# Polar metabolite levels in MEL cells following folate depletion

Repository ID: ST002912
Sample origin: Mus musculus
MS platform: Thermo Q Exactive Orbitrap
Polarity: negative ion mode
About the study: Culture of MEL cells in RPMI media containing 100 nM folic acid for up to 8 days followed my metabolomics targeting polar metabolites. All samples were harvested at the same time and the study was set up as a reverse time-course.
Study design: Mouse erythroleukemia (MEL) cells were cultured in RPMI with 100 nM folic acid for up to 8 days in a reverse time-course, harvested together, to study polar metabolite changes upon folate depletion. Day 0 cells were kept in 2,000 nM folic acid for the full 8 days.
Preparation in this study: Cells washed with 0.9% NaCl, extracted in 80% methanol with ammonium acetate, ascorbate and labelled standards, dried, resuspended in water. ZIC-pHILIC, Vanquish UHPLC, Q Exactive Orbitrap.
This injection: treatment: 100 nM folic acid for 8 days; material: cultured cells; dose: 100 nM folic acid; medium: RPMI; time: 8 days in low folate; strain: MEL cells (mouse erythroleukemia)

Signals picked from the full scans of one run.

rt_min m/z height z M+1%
15.19 175.025 1.9e6 - -
15.22 94.981 3.7e6 - -
15.42 128.036 5.9e5 - -
15.55 100.986 6.6e5 - -
15.75 84.009 7.0e5 - -
15.75 100.986 7.0e5 - -
15.77 94.981 3.7e6 - -
15.82 175.025 5.1e6 - -
16.00 128.036 5.5e5 - -
16.10 100.986 6.5e5 - -
16.28 94.981 3.4e6 - -
16.30 84.009 5.9e5 - -
16.43 128.036 5.9e5 - -
16.45 94.981 3.2e6 - -
16.58 100.986 6.3e5 - -
16.80 84.009 5.6e5 - -
17.18 84.009 5.6e5 - -
17.21 94.981 3.1e6 - -
17.86 89.025 5.6e5 - -
17.86 128.036 5.5e5 - -
17.96 94.981 2.9e6 - -
18.26 94.981 3.0e6 - -
18.62 94.993 7.7e5 - -
18.69 100.986 5.3e6 - -
18.72 89.025 5.9e5 - -
18.89 140.978 7.6e6 - -
18.89 94.981 3.3e6 - -
18.93 80.012 6.2e5 - -
19.00 94.981 3.0e6 - -
19.03 122.972 6.1e5 - -
19.05 144.976 9.3e6 - -
19.05 229.936 2.3e6 - -
19.05 296.909 9.1e5 - -
19.05 182.989 5.6e5 - -
19.08 184.968 7.8e6 - -
19.08 94.981 3.4e6 - -
19.08 368.385 2.9e6 1 4
19.08 683.445 1.2e6 - -
19.08 613.302 1.1e6 - -
19.08 696.775 1.1e6 - -
